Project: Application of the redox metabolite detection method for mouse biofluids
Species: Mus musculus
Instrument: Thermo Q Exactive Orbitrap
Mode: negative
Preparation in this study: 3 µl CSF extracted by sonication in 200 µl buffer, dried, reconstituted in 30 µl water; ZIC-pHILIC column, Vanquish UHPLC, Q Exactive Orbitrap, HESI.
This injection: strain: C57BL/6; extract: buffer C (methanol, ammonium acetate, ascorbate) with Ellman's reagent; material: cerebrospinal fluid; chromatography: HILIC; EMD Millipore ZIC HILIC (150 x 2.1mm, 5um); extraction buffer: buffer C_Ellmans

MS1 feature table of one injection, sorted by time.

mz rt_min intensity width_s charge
295.886 10.28 1.6e5 21 -
410.961 10.28 1.6e5 5 -
191.030 10.28 1.4e5 15 -
278.999 10.28 1.4e5 5 -
277.996 10.28 1.3e5 5 -
84.009 10.28 1.3e5 63 -
98.743 10.28 1.2e5 7 -
303.975 10.28 9.9e4 11 -
261.981 10.28 9.4e4 9 -
471.027 10.28 8.9e4 5 -
226.019 10.28 8.6e4 4 -
275.980 10.28 8.4e4 4 -
349.042 10.28 8.2e4 6 -
313.005 10.28 7.6e4 34 -
302.053 10.28 7.4e4 4 -
145.051 10.28 7.2e4 192 -
605.005 10.28 7.0e4 5 1
273.977 10.28 6.3e4 7 -
531.945 10.28 6.3e4 5 -
406.045 10.28 6.2e4 5 -
390.050 10.28 5.5e4 6 -
602.989 10.28 5.3e4 5 -
91.022 10.36 9.0e5 28 -
105.020 10.36 7.8e5 15 -
157.124 10.36 6.6e5 33 -
143.108 10.36 6.3e5 24 -
152.981 10.36 4.1e5 24 -
396.971 10.36 3.3e5 8 -
90.972 10.36 1.9e5 69 -
259.978 10.36 1.2e5 4 -
100.041 10.36 1.1e5 109 -
229.987 10.36 1.1e5 4 -
92.022 10.36 5.4e4 263 -
177.005 10.39 1.1e5 13 -
377.018 10.39 1.1e5 7 -
200.021 10.39 5.1e4 9 -
247.032 10.43 5.4e4 12 -
192.974 10.47 7.3e4 24 -
366.069 10.49 7.1e4 26 -
426.940 10.50 6.0e5 4 1
375.040 10.50 4.3e5 4 -
571.001 10.50 3.9e5 4 1
351.059 10.50 2.6e5 4 -
260.994 10.50 2.5e5 4 -
359.045 10.50 2.4e5 4 -
147.034 10.50 2.4e5 7 -
197.978 10.50 1.6e5 26 -
792.944 10.50 1.5e5 7 -
276.989 10.50 1.5e5 4 -
332.064 10.50 1.4e5 6 -
229.988 10.50 1.3e5 4 -
374.044 10.50 1.3e5 6 -
175.014 10.50 1.2e5 9 -
279.000 10.50 1.2e5 6 -
373.041 10.50 1.2e5 7 -
416.949 10.50 1.1e5 4 -
275.015 10.50 1.1e5 4 -
321.987 10.50 1.1e5 4 -
361.024 10.50 9.3e4 3 -
294.084 10.50 9.0e4 27 -
362.995 10.50 7.5e4 4 -
365.978 10.50 7.4e4 6 -
365.995 10.50 7.3e4 4 -
197.008 10.50 7.0e4 7 -
275.126 10.50 6.7e4 11 -
174.018 10.50 5.8e4 15 -
389.035 10.50 5.7e4 4 -
172.026 10.50 5.4e4 46 -
277.997 10.50 5.1e4 7 -
398.959 10.50 5.1e4 4 -
197.980 10.54 2.3e5 9 -
175.017 10.54 9.3e4 9 -
198.004 10.54 6.4e4 13 -
105.020 10.58 6.6e5 9 1
101.025 10.58 5.3e5 20 -
380.049 10.58 1.0e5 13 -
133.015 10.61 6.9e5 7 1
96.970 10.61 2.5e5 9 -
116.036 10.61 5.6e4 127 -
140.012 10.61 5.3e4 15 -
188.940 10.61 5.1e4 18 -
232.926 10.61 5.0e4 10 -
257.982 10.65 9.2e5 4 1
182.010 10.65 5.3e5 20 1
426.939 10.65 4.1e5 4 1
571.000 10.65 2.6e5 4 1
273.074 10.65 2.2e5 13 1
260.994 10.65 1.9e5 4 -
175.033 10.65 1.9e5 13 -
351.059 10.65 1.9e5 4 -
127.004 10.65 1.5e5 94 -
359.044 10.65 1.3e5 7 -
375.039 10.65 1.3e5 4 -
229.987 10.65 1.2e5 7 -
276.988 10.65 1.2e5 6 -
297.884 10.65 1.1e5 4 -
345.059 10.65 9.9e4 12 1
416.949 10.65 8.9e4 6 -
279.000 10.65 8.8e4 4 -
275.014 10.65 7.7e4 4 -
